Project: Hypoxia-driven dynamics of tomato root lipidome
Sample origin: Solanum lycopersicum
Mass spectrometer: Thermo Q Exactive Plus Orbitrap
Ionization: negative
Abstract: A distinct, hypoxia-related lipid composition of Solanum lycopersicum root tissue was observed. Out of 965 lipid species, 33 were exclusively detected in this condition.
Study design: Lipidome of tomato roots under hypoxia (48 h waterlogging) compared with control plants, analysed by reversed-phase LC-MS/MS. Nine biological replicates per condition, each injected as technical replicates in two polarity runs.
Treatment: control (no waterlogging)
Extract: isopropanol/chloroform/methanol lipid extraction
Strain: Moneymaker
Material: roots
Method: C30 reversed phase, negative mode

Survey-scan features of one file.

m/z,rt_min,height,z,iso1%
112.9801,9.75,1.3e5,-,-
817.4872,9.77,9.9e4,1,53
144.9169,9.77,6.6e4,-,-
115.8797,9.78,7.6e4,-,-
112.9462,9.79,1.1e5,-,-
158.9107,9.79,7.5e4,-,-
158.9808,9.81,7.3e4,-,-
100.9245,9.82,2.9e5,1,8
130.9277,9.82,2.2e5,-,-
160.9782,9.82,1.7e5,-,-
158.9675,9.82,9.1e4,-,-
115.9152,9.82,8.7e4,-,-
113.0232,9.83,1.7e5,-,-
810.5293,9.83,1.6e5,1,51
158.9813,9.83,7.8e4,-,-
146.9223,9.86,1.1e5,-,-
128.9272,9.89,1.1e5,-,-
117.9177,9.90,3.9e5,-,-
113.0227,9.90,1.7e5,-,-
789.5160,9.90,1.1e5,1,44
115.9598,9.90,9.6e4,1,12
159.0392,9.90,7.7e4,-,-
112.9895,9.90,6.7e4,-,-
113.9875,9.91,4.7e5,-,-
112.9801,9.91,1.6e5,-,-
115.9151,9.91,1.1e5,-,-
144.9781,9.91,7.3e4,-,-
116.9236,9.91,6.6e4,-,-
115.9589,9.92,8.2e4,1,14
772.5137,9.93,3.2e5,1,50
115.9152,9.95,9.5e4,-,-
342.8550,9.95,8.3e4,-,-
160.9344,9.97,1.0e5,-,-
118.9228,9.98,4.5e5,-,-
119.9230,9.98,6.6e4,-,-
805.4873,10.00,1.4e5,-,-
200.8508,10.00,8.3e4,-,-
149.9357,10.01,5.1e5,1,4
259.9006,10.01,4.2e5,-,-
101.9323,10.01,3.9e5,-,-
303.8984,10.01,3.5e5,-,-
729.4713,10.01,1.8e5,1,44
115.9150,10.01,1.1e5,-,-
260.8989,10.02,1.3e5,-,-
112.9460,10.02,1.1e5,-,-
115.9227,10.02,8.8e4,-,-
144.9162,10.02,8.6e4,-,-
115.8798,10.03,8.2e4,-,-
144.8669,10.03,6.9e4,-,-
113.0236,10.04,1.4e5,-,-
335.9122,10.04,6.5e4,-,-
764.4873,10.05,3.2e5,1,57
144.9164,10.05,8.7e4,-,-
176.9123,10.05,8.6e4,-,-
696.4612,10.08,6.6e4,1,45
824.5448,10.09,1.7e5,1,55
158.9814,10.09,7.2e4,-,-
118.9229,10.11,5.2e5,-,-
100.9245,10.11,3.6e5,-,-
131.9144,10.11,2.7e5,-,-
113.0228,10.11,1.7e5,-,-
112.9804,10.11,1.3e5,-,-
257.9084,10.11,1.1e5,-,-
115.9601,10.11,1.0e5,-,-
144.9787,10.11,8.0e4,-,-
116.9237,10.11,7.0e4,-,-
117.9177,10.11,4.7e5,-,-
920.5954,10.11,2.0e5,1,52
417.8758,10.11,1.5e5,-,-
101.9400,10.11,1.3e5,-,-
618.4774,10.11,8.5e4,1,47
685.4647,10.11,7.6e4,-,-
235.0847,10.11,6.5e4,-,-
778.5031,10.13,6.9e4,1,53
134.9264,10.15,7.6e4,-,-
145.9300,10.16,4.2e5,-,-
146.9205,10.16,3.3e5,-,-
199.8503,10.16,2.9e5,-,-
112.9804,10.16,1.5e5,-,-
112.9449,10.16,1.4e5,-,-
158.9898,10.16,9.7e4,-,-
115.8785,10.17,1.0e5,-,-
729.4709,10.17,9.5e4,-,-
144.8652,10.17,7.9e4,-,-
341.8573,10.17,7.9e4,-,-
228.9054,10.17,7.0e4,-,-
118.9314,10.17,6.9e4,-,-
226.9780,10.19,5.3e5,-,-
130.9277,10.19,2.8e5,-,-
722.4769,10.19,2.7e5,1,36
213.9101,10.19,2.3e5,-,-
118.9351,10.19,1.4e5,-,-
115.9236,10.19,1.1e5,-,-
102.9305,10.19,1.1e5,-,-
115.9159,10.19,1.0e5,-,-
144.9282,10.19,9.3e4,-,-
158.9812,10.19,7.8e4,-,-
158.9088,10.19,7.3e4,-,-
210.9158,10.21,1.2e5,-,-
304.8985,10.21,8.8e4,-,-
160.9728,10.22,3.9e5,-,-
256.9062,10.22,2.2e5,-,-
274.8958,10.22,1.2e5,-,-
752.5238,10.22,8.6e4,1,45
101.9227,10.22,8.5e4,-,-
198.8636,10.22,8.1e4,-,-
158.9689,10.22,8.0e4,-,-
101.9323,10.24,4.3e5,-,-
815.4987,10.24,3.4e5,1,40
160.9173,10.24,2.6e5,-,-
652.4561,10.24,2.3e5,1,35
134.9206,10.24,1.6e5,-,-
146.9265,10.24,1.5e5,-,-
112.9803,10.24,1.4e5,-,-
115.9153,10.24,1.1e5,-,-
144.9167,10.24,9.2e4,-,-
158.9675,10.24,9.0e4,-,-
144.9175,10.24,9.0e4,-,-
159.0388,10.24,7.8e4,-,-
201.8583,10.25,1.8e5,-,-
841.5129,10.25,1.3e5,1,41
112.9464,10.25,1.1e5,-,-
115.8800,10.25,7.8e4,-,-
160.9900,10.25,7.0e4,-,-
158.9106,10.25,6.5e4,-,-
793.5116,10.26,7.2e4,-,-
684.4612,10.29,1.8e5,-,-
717.4716,10.29,1.7e5,1,46
776.5534,10.29,1.7e5,1,54
744.5270,10.29,1.2e5,-,-
820.5063,10.29,6.9e4,1,23
819.5026,10.31,1.6e5,-,-
594.4354,10.32,7.4e4,-,-
130.9277,10.34,1.1e5,-,-
526.4476,10.34,1.0e5,1,49
878.2161,10.34,8.7e4,-,-
879.2152,10.34,7.8e4,1,51
113.0230,10.35,1.1e5,-,-
146.9221,10.37,1.3e5,-,-
794.4976,10.37,1.3e5,1,51
877.2159,10.37,9.8e4,-,-
113.0236,10.40,7.5e4,-,-
116.9195,10.43,5.4e5,-,-
887.5139,10.43,3.6e5,1,48
160.9727,10.43,1.5e5,1,6
146.9220,10.43,1.3e5,-,-
113.0227,10.43,9.4e4,-,-
933.5043,10.44,1.3e5,1,55
113.9248,10.47,2.1e5,-,-
815.4985,10.48,2.4e5,-,-
146.9223,10.49,1.3e5,-,-
113.0229,10.50,9.5e4,-,-
973.4745,10.50,6.5e4,-,-
764.5260,10.51,6.5e4,-,-
113.0230,10.57,8.8e4,-,-
113.9248,10.58,2.3e5,-,-
231.9313,10.61,1.9e5,-,-
836.5166,10.61,8.0e4,1,65
933.5040,10.62,4.4e5,1,63
983.5949,10.64,4.5e5,1,62
877.2157,10.64,2.2e5,1,88
798.5291,10.67,8.0e4,1,49
789.5153,10.67,7.3e4,1,58
113.9248,10.68,4.3e5,-,-
142.9278,10.68,3.6e5,-,-
112.9801,10.68,1.3e5,-,-
145.0494,10.71,1.7e5,-,-
200.8582,10.71,1.7e5,-,-
130.9277,10.71,1.5e5,-,-
113.0231,10.71,1.4e5,-,-
112.9875,10.71,9.5e4,-,-
226.9780,10.71,9.2e4,-,-
259.9007,10.71,9.1e4,-,-
303.8985,10.71,7.7e4,1,22
112.9462,10.71,7.0e4,-,-
212.9103,10.72,5.3e5,-,-
149.9357,10.73,4.5e5,-,-
131.9143,10.73,1.3e5,-,-
112.9806,10.73,9.8e4,-,-
112.9449,10.74,9.9e4,-,-
134.8934,10.79,3.7e5,-,-
756.4822,10.79,2.9e5,1,45
130.9277,10.80,1.5e5,-,-
782.4982,10.80,7.1e4,-,-
113.9248,10.81,4.0e5,-,-
131.9143,10.81,1.4e5,-,-
133.9223,10.83,3.2e5,-,-
113.0224,10.83,7.7e4,-,-
819.5018,10.84,1.6e5,1,43
710.4766,10.88,1.1e5,1,45
791.5313,10.89,9.8e4,1,55
812.5455,10.90,1.6e5,1,44
369.3374,10.91,1.6e5,1,23
146.9222,10.96,1.4e5,-,-
698.4769,10.97,4.0e5,1,47
836.4174,10.97,1.1e5,-,-
885.4221,10.97,7.5e4,1,64
133.9223,11.04,3.6e5,-,-
774.5293,11.05,3.1e5,-,-
731.4871,11.05,1.6e5,1,48
113.9248,11.06,4.6e5,-,-
769.5027,11.06,3.4e5,1,42
843.4124,11.08,1.4e5,1,52
134.9205,11.10,1.1e5,-,-
829.5129,11.10,1.0e5,1,45
112.9802,11.10,8.2e4,-,-
766.5030,11.12,2.8e5,1,51
115.8784,11.12,7.2e4,-,-
740.4877,11.13,1.3e5,-,-
115.9592,11.13,8.6e4,-,-
112.9808,11.13,8.4e4,-,-
160.9900,11.13,6.7e4,-,-
130.9277,11.14,1.9e5,-,-
134.9205,11.15,1.4e5,-,-
113.0229,11.15,1.3e5,-,-
158.9673,11.15,1.2e5,-,-
112.9802,11.15,9.2e4,-,-
101.9400,11.15,8.0e4,-,-
838.5605,11.16,5.0e5,1,48
160.9782,11.18,2.2e5,1,9
859.4705,11.18,1.1e5,1,58
115.9150,11.18,8.9e4,-,-
113.0238,11.18,6.7e4,-,-
149.9357,11.19,4.8e5,-,-
870.5256,11.22,1.8e5,1,61
158.9799,11.22,8.0e4,-,-
748.5139,11.23,1.7e5,1,47
775.5327,11.24,4.2e5,1,47
858.4676,11.24,2.0e5,-,-
812.4615,11.25,7.8e4,1,67
149.9357,11.26,4.8e5,-,-
158.9678,11.26,1.3e5,-,-
134.8937,11.28,3.1e5,-,-
136.8904,11.29,1.2e5,-,-
112.9450,11.29,1.1e5,-,-
117.9238,11.30,1.2e5,-,-
129.0544,11.31,8.6e4,-,-
114.9327,11.33,3.8e5,-,-
101.9226,11.33,1.0e5,-,-
114.9885,11.33,1.0e5,-,-
101.9323,11.34,4.6e5,-,-
724.4925,11.34,3.7e5,1,35
113.0227,11.34,1.7e5,-,-
728.4781,11.34,9.7e4,1,52
144.9776,11.34,6.6e4,-,-
817.5142,11.36,2.1e5,1,54
134.9206,11.36,1.5e5,-,-
112.9800,11.36,1.5e5,-,-
144.9164,11.36,8.4e4,-,-
100.9245,11.38,3.2e5,1,7
303.8984,11.38,2.4e5,1,25
131.9144,11.38,2.2e5,1,11
112.9456,11.38,1.4e5,-,-
201.8583,11.38,1.3e5,-,-
115.8788,11.38,1.0e5,-,-
160.9344,11.38,1.0e5,-,-
260.8990,11.38,9.6e4,-,-
210.9158,11.38,9.5e4,-,-
274.8958,11.38,8.8e4,-,-
226.9780,11.39,4.1e5,1,6
259.9006,11.39,3.3e5,1,7
160.9173,11.39,2.3e5,-,-
118.9255,11.39,2.0e5,-,-
112.9883,11.39,1.6e5,-,-
118.9351,11.39,1.2e5,-,-
112.9808,11.39,1.2e5,-,-
102.9305,11.39,9.9e4,-,-
158.9897,11.39,9.6e4,-,-
190.9203,11.39,9.6e4,-,-
417.8756,11.39,8.8e4,1,40
257.9083,11.39,8.6e4,-,-
198.8636,11.39,7.1e4,-,-
117.9177,11.40,4.3e5,-,-
145.9300,11.40,3.0e5,-,-
199.8503,11.40,2.1e5,-,-
213.9101,11.40,2.0e5,-,-
256.9062,11.40,1.7e5,-,-
101.9400,11.40,9.9e4,-,-
336.8556,11.40,9.0e4,-,-
118.9228,11.42,3.8e5,-,-
750.5073,11.42,2.2e5,1,51
173.9253,11.42,9.0e4,-,-
115.9156,11.42,8.8e4,-,-
770.4979,11.43,2.0e5,1,45
194.0815,11.43,7.1e4,-,-
115.8797,11.43,6.7e4,-,-
796.5129,11.43,2.8e5,1,47
146.9223,11.50,1.2e5,-,-
818.5182,11.57,1.2e5,-,-
766.5428,11.57,6.6e4,-,-
146.9221,11.71,1.2e5,-,-
113.9248,11.73,1.9e5,-,-
116.9196,11.76,4.9e5,-,-
133.9223,11.77,2.0e5,-,-
889.5306,11.77,8.2e4,1,43
742.5477,11.79,5.2e5,1,43
985.6103,11.79,3.8e5,1,53
935.5201,11.79,1.1e5,1,57
112.9803,11.79,6.5e4,-,-
146.9222,11.80,1.4e5,-,-
856.5251,11.80,1.3e5,1,51
959.5947,11.82,5.1e5,1,59
113.9248,11.83,2.5e5,-,-
719.4872,11.83,2.0e5,1,42
113.0234,11.83,1.1e5,-,-
112.9450,11.86,9.1e4,-,-
910.4543,11.86,8.4e4,1,51
715.4562,11.86,7.9e4,-,-
669.4504,11.88,5.0e5,1,42
149.9357,11.88,4.0e5,1,3
112.9801,11.88,1.0e5,-,-
114.9885,11.88,7.1e4,-,-
772.5164,11.89,8.3e4,1,49
814.5610,11.90,1.1e5,1,50
113.0228,11.90,1.1e5,-,-
741.4715,11.90,1.0e5,-,-
112.9461,11.90,7.4e4,-,-
112.9803,11.91,9.8e4,-,-
117.9349,11.92,4.0e5,-,-
113.9248,11.92,2.9e5,-,-
840.5453,11.92,2.0e5,1,44
726.5500,11.92,1.1e5,1,55
149.9357,11.93,4.2e5,-,-
859.5342,11.93,3.4e5,1,53
758.4979,11.94,5.4e5,1,46
767.5313,11.94,1.6e5,1,41
951.2343,12.04,1.6e5,1,92
149.9357,12.07,3.6e5,-,-
113.9248,12.10,2.6e5,-,-
116.9195,12.10,5.1e5,-,-
258.9007,12.12,2.1e5,-,-
200.8581,12.13,8.4e4,-,-
113.9248,12.14,2.6e5,-,-
212.9102,12.14,2.5e5,-,-
136.8903,12.14,1.9e5,-,-
134.8934,12.15,5.1e5,-,-
838.4335,12.15,1.2e5,1,54
561.5230,12.16,7.7e4,1,32
829.5661,12.17,1.4e5,1,30
707.4867,12.22,1.4e5,1,49
831.5298,12.22,8.3e4,1,43
715.5015,12.25,1.3e5,-,-
760.5574,12.25,8.2e4,-,-
149.9357,12.26,3.7e5,-,-
845.4277,12.26,3.4e5,1,56
113.0229,12.26,1.2e5,-,-
130.9277,12.26,1.2e5,-,-
742.5023,12.27,3.3e5,-,-
598.5054,12.27,3.0e5,1,40
113.9248,12.27,2.7e5,-,-
112.9801,12.29,8.9e4,-,-
782.6379,12.30,5.1e5,1,48
113.9248,12.30,2.9e5,-,-
743.5065,12.30,1.5e5,1,25
666.4928,12.30,1.0e5,1,36
405.3374,12.32,3.4e5,1,27
595.4214,12.32,8.2e4,1,42
113.0231,12.34,1.2e5,-,-
753.5417,12.36,3.8e5,1,45
112.9448,12.36,8.8e4,-,-
756.5190,12.36,6.4e4,1,50
596.4897,12.38,1.9e5,1,36
710.4667,12.38,1.9e5,1,52
664.4773,12.38,1.8e5,1,37
112.9802,12.39,9.9e4,-,-
112.9803,12.41,1.1e5,-,-
133.9223,12.42,2.5e5,-,-
771.5182,12.42,9.6e4,-,-
835.5586,12.42,8.2e4,1,52
113.9248,12.43,2.9e5,-,-
130.9277,12.49,1.4e5,-,-
707.4871,12.49,9.7e4,1,39
756.5632,12.49,8.7e4,1,55
129.0544,12.49,7.9e4,-,-
859.5343,12.51,3.3e5,1,49
973.6104,12.51,2.9e5,1,56
117.9177,12.51,2.3e5,-,-
158.9896,12.51,6.6e4,-,-
117.9349,12.53,5.2e5,-,-
114.9327,12.55,2.2e5,-,-
776.5450,12.55,2.0e5,1,47
113.9248,12.57,4.2e5,-,-
231.9313,12.57,2.0e5,-,-
798.5289,12.57,1.6e5,1,58
117.9238,12.57,8.8e4,-,-
158.9896,12.57,8.0e4,-,-
158.9680,12.57,7.7e4,-,-
149.9357,12.58,4.3e5,1,4
236.0826,12.58,7.8e4,-,-
101.9226,12.58,6.6e4,-,-
145.9256,12.59,8.7e4,-,-
303.8984,12.59,8.1e4,-,-
226.9780,12.61,2.7e5,1,6
112.9801,12.61,1.6e5,-,-
133.9223,12.62,3.3e5,-,-
113.0228,12.62,1.7e5,-,-
159.0389,12.62,7.5e4,-,-
115.9594,12.62,7.2e4,-,-
118.9255,12.63,1.5e5,-,-
112.9805,12.63,1.4e5,-,-
